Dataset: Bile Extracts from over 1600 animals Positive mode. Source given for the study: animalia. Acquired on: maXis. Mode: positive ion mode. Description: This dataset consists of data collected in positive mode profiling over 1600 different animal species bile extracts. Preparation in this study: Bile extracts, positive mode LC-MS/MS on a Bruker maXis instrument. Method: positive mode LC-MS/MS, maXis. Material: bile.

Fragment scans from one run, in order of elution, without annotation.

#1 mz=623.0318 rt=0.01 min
(125.992,0.037);
(245.936,0.041);
(247.930,0.032);
(269.935,0.048);
(287.945,0.044);
(289.941,0.094);
(290.002,0.033);
(290.925,0.044);
(291.940,0.055);
(292.926,0.036);
(309.950,0.041);
(311.944,0.034);
(329.963,0.037);
(331.952,0.120);
(333.948,0.033);
(351.958,0.090);
(352.942,0.039);
(353.957,0.061);
(373.959,0.038);
(393.969,0.259);
(395.966,0.051);
(411.982,0.036);
(413.977,0.128);
(415.970,0.141);
(455.990,0.237);
(457.980,0.080);
(475.994,0.267);
(477.990,0.441);
(478.988,0.049);
(540.006,1.000);
(541.009,0.113);
(558.015,0.322);
(559.024,0.048);
(623.033,0.905)

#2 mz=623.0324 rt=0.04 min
(269.936,0.037);
(274.932,0.037);
(287.947,0.048);
(289.942,0.077);
(290.925,0.046);
(291.938,0.051);
(309.955,0.037);
(311.951,0.036);
(329.955,0.034);
(331.951,0.113);
(333.951,0.050);
(351.958,0.104);
(353.955,0.046);
(373.966,0.054);
(391.969,0.034);
(393.971,0.224);
(395.967,0.040);
(411.977,0.036);
(413.976,0.161);
(414.969,0.035);
(415.972,0.148);
(455.987,0.217);
(457.982,0.076);
(475.994,0.227);
(477.991,0.387);
(478.986,0.057);
(540.006,1.000);
(541.012,0.103);
(558.017,0.346);
(559.020,0.042);
(623.032,0.875)

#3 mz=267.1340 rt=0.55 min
(103.052,0.114);
(107.051,0.048);
(110.034,0.066);
(110.074,0.068);
(120.080,1.000);
(129.099,0.133);
(130.088,0.179);
(135.030,0.116);
(136.076,0.104);
(137.047,0.611);
(141.099,0.051);
(143.123,0.062);
(147.114,0.075);
(152.055,0.456);
(153.046,0.147);
(153.061,0.187);
(158.089,0.105);
(159.080,0.054);
(165.002,0.052);
(166.085,0.070);
(168.062,0.066);
(172.049,0.054);
(173.049,0.047);
(173.088,0.055);
(175.100,0.049);
(187.108,0.054);
(200.085,0.049);
(203.072,0.057);
(209.092,0.049);
(213.087,0.063);
(215.116,0.066);
(223.126,0.051);
(237.991,0.046);
(253.162,0.056);
(258.146,0.049);
(259.146,0.075)

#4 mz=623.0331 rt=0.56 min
(269.936,0.038);
(287.949,0.053);
(289.943,0.069);
(290.928,0.057);
(291.937,0.069);
(309.946,0.037);
(329.953,0.058);
(331.951,0.119);
(333.951,0.042);
(351.959,0.088);
(353.953,0.044);
(373.962,0.042);
(393.971,0.240);
(395.967,0.052);
(413.976,0.136);
(415.976,0.156);
(455.986,0.205);
(457.985,0.070);
(475.992,0.216);
(476.996,0.042);
(477.988,0.376);
(478.985,0.051);
(540.007,1.000);
(541.013,0.154);
(558.015,0.361);
(623.033,0.882)

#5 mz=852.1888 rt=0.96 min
(185.164,0.098);
(229.157,0.111);
(231.169,1.000);
(232.171,0.072);
(459.177,0.033);
(622.032,0.603);
(622.987,0.038);
(623.036,0.069);
(808.000,0.042)

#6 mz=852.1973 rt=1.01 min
(116.072,0.049);
(185.165,0.119);
(229.151,0.089);
(231.170,1.000);
(232.172,0.102);
(540.016,0.041);
(621.940,0.057);
(622.029,0.415);
(623.035,0.068);
(808.003,0.086)

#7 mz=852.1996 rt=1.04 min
(116.068,0.038);
(132.104,0.055);
(185.161,0.076);
(186.164,0.038);
(229.155,0.173);
(230.153,0.039);
(231.169,1.000);
(232.179,0.081);
(233.137,0.056);
(477.972,0.036);
(540.005,0.043);
(545.103,0.036);
(560.041,0.035);
(621.879,0.036);
(622.030,0.582);
(622.998,0.054);
(623.044,0.100);
(704.528,0.041);
(807.995,0.101)

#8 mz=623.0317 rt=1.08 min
(125.993,0.033);
(245.936,0.034);
(269.937,0.056);
(287.950,0.057);
(289.942,0.070);
(290.925,0.043);
(291.937,0.042);
(292.924,0.040);
(311.945,0.035);
(329.956,0.041);
(331.953,0.144);
(333.948,0.038);
(349.968,0.044);
(351.960,0.108);
(352.945,0.034);
(353.958,0.051);
(373.970,0.048);
(391.973,0.048);
(393.970,0.245);
(395.968,0.042);
(413.978,0.165);
(415.973,0.128);
(416.963,0.033);
(455.987,0.210);
(457.979,0.077);
(475.992,0.253);
(477.990,0.420);
(478.984,0.061);
(495.997,0.036);
(540.006,1.000);
(541.007,0.144);
(558.017,0.376);
(559.021,0.045);
(623.032,0.898)

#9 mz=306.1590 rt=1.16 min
(100.079,0.062);
(110.070,0.622);
(120.080,0.310);
(122.070,0.183);
(127.083,0.055);
(132.101,0.079);
(134.074,0.070);
(136.079,0.055);
(138.068,0.083);
(143.119,0.208);
(144.123,0.057);
(145.099,0.160);
(150.068,0.135);
(155.084,0.056);
(159.077,0.059);
(166.067,0.085);
(167.090,0.583);
(168.084,0.057);
(174.095,0.068);
(178.061,0.495);
(178.137,0.061);
(191.118,0.183);
(195.087,1.000);
(196.089,0.115);
(197.092,0.057);
(197.125,0.056);
(223.157,0.212);
(233.151,0.180);
(245.139,0.062);
(247.136,0.080);
(250.156,0.056);
(251.148,0.129);
(276.141,0.060);
(283.097,0.057);
(294.154,0.294);
(295.149,0.061)

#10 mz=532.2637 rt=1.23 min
(98.057,0.055);
(102.023,0.073);
(102.058,0.053);
(132.080,0.055);
(141.998,0.063);
(146.062,0.079);
(148.060,0.101);
(156.091,0.053);
(157.139,0.073);
(173.090,0.358);
(174.098,0.058);
(185.125,0.093);
(187.069,0.106);
(193.057,0.054);
(201.088,1.000);
(215.140,0.077);
(217.092,0.062);
(240.135,0.069);
(245.109,0.201);
(246.098,0.059);
(247.100,0.078);
(256.145,0.066);
(261.121,0.070);
(261.145,0.115);
(272.121,0.293);
(274.103,0.062);
(294.004,0.064);
(320.099,0.054);
(449.129,0.053)

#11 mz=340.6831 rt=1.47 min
(110.075,0.057);
(112.080,0.060);
(115.903,0.056);
(120.079,0.295);
(121.087,0.098);
(129.098,0.165);
(136.081,0.055);
(144.081,0.118);
(145.095,0.064);
(147.116,0.089);
(157.098,0.083);
(158.077,0.056);
(162.084,0.207);
(171.089,0.060);
(176.094,0.074);
(178.074,0.095);
(181.092,0.139);
(199.111,0.187);
(200.138,0.063);
(206.064,0.057);
(207.113,1.000);
(208.112,0.091);
(213.080,0.057);
(224.078,0.113);
(228.027,0.057);
(230.153,0.064);
(238.976,0.061);
(248.156,0.139);
(255.052,0.055);
(282.140,0.073);
(283.147,0.056);
(284.093,0.070);
(318.151,0.056);
(331.211,0.110)

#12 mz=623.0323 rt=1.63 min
(125.991,0.046);
(204.975,0.038);
(269.937,0.038);
(287.946,0.044);
(289.942,0.066);
(290.928,0.061);
(291.937,0.050);
(309.948,0.043);
(311.941,0.040);
(329.957,0.061);
(331.953,0.148);
(333.951,0.044);
(351.957,0.078);
(353.958,0.054);
(373.968,0.037);
(391.971,0.038);
(393.968,0.303);
(395.965,0.048);
(413.977,0.149);
(415.971,0.164);
(455.985,0.215);
(457.979,0.071);
(475.993,0.261);
(477.987,0.444);
(478.989,0.057);
(540.004,1.000);
(541.010,0.138);
(558.015,0.339);
(623.030,0.961)
